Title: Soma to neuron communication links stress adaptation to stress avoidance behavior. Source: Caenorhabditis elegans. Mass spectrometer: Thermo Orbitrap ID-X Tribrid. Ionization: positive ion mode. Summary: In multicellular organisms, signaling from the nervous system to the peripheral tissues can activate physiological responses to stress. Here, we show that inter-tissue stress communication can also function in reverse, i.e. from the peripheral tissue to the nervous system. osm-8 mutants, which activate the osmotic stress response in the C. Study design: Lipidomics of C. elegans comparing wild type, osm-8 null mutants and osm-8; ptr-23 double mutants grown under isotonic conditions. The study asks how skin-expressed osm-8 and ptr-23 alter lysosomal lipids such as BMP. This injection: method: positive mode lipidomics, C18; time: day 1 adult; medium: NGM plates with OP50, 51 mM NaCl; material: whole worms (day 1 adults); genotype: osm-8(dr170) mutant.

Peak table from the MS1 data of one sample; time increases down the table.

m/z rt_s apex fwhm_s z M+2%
774.5638 392 1.3e5 15 - -
327.2165 392 1.1e5 155 - -
441.2463 392 1.1e5 141 - -
355.2112 392 9.8e4 39 - -
808.5484 393 1.7e5 9 - -
688.4907 393 1.5e5 8 - -
430.3890 393 1.2e5 11 - -
814.5379 395 4.9e5 9 1 -
338.3416 395 3.3e5 9 - -
472.2902 395 9.6e4 262 - -
403.2324 395 9.1e4 260 - -
838.5587 396 4.1e5 11 1 -
726.5065 396 3.1e5 11 1 -
849.0217 396 2.5e5 6 - -
961.1137 396 1.7e5 9 - -
837.5273 396 1.6e5 6 - -
864.4938 396 1.6e5 8 - -
914.6457 396 1.1e5 8 - -
372.2015 396 9.6e4 55 - -
432.2226 396 9.4e4 217 - -
1366.9596 398 5.6e5 6 - -
800.5801 398 4.4e5 21 - -
461.3666 398 4.2e5 41 1 -
826.4858 398 3.7e5 9 - -
383.3882 398 2.8e5 9 1 -
824.5795 398 2.5e5 15 1 -
776.5428 398 1.2e5 38 - -
913.6426 398 1.1e5 6 - -
930.5229 398 1.0e5 8 - -
527.4344 398 9.1e4 14 - -
927.6577 398 8.8e4 6 - -
810.5281 399 3.6e5 9 1 -
810.5638 399 1.7e5 27 - -
722.4985 399 1.4e5 6 - -
464.2488 399 1.1e5 287 - -
327.1800 399 1.1e5 301 - -
854.5901 399 1.1e5 14 - -
875.5377 401 2.4e5 12 2 -
794.5324 401 1.3e5 8 - -
772.5120 402 1.2e5 8 - -
479.3923 402 9.5e4 84 - -
566.4410 404 1.7e5 6 - -
786.5640 405 5.6e5 11 1 12
446.3110 405 2.3e5 328 - -
409.2629 405 1.2e5 161 - -
829.5836 407 7.8e5 8 1 -
842.5774 407 4.1e5 6 1 -
822.5641 407 4.0e5 11 - -
820.5485 407 3.4e5 8 1 -
827.5669 407 2.2e5 6 - -
504.3529 407 1.1e5 196 - -
351.2210 407 8.8e4 129 - -
416.3369 408 9.9e4 178 - -
727.5103 408 9.9e4 9 - -
403.2438 408 9.5e4 61 - -
717.2102 410 1.6e5 8 - -
955.6107 410 1.3e5 8 3 -
717.4613 410 1.3e5 9 - -
714.5067 411 2.2e5 23 1 -
1433.4138 411 1.1e5 12 2 -
384.3835 413 6.8e5 15 1 -
756.5170 413 1.0e5 18 - -
774.5045 413 8.9e4 9 - -
752.5221 414 6.5e5 18 1 13
269.1385 414 1.1e5 87 - -
842.5902 414 9.5e4 12 - -
776.2322 416 1.2e5 11 - -
744.5172 416 1.1e5 12 - -
433.2989 416 9.4e4 113 - -
762.5640 417 1.8e5 11 - -
297.1308 417 8.7e4 18 - -
778.5584 419 1.6e5 9 - -
456.4410 419 1.1e5 6 - -
348.2379 420 3.2e5 369 - -
333.3516 420 9.9e4 8 - -
784.4908 422 5.1e5 8 1 25
836.5433 422 1.9e5 9 1 -
698.4989 422 1.7e5 8 1 -
670.4679 422 1.6e5 8 - -
759.5870 422 1.1e5 61 - -
702.5066 424 4.5e5 9 1 -
860.5905 424 2.4e5 8 1 -
323.1848 424 9.0e4 32 - -
433.3307 424 8.9e4 26 - -
273.1696 425 9.1e4 234 - -
812.5796 427 3.0e5 14 1 -
717.2105 427 1.3e5 6 - -
758.5327 428 2.1e5 26 1 -
780.5169 430 2.0e5 9 1 -
1348.8411 430 1.6e5 9 - -
422.3990 430 1.4e5 6 - -
854.5898 430 1.0e5 21 - -
1349.3422 430 1.0e5 9 - -
466.4252 431 3.8e5 8 - -
899.2281 431 1.6e5 11 3 -
674.9237 431 9.6e4 8 - -
483.2562 431 9.1e4 55 - -
812.5196 433 1.5e5 12 1 -
786.5280 433 1.1e5 40 - -
448.3267 433 1.0e5 179 - -
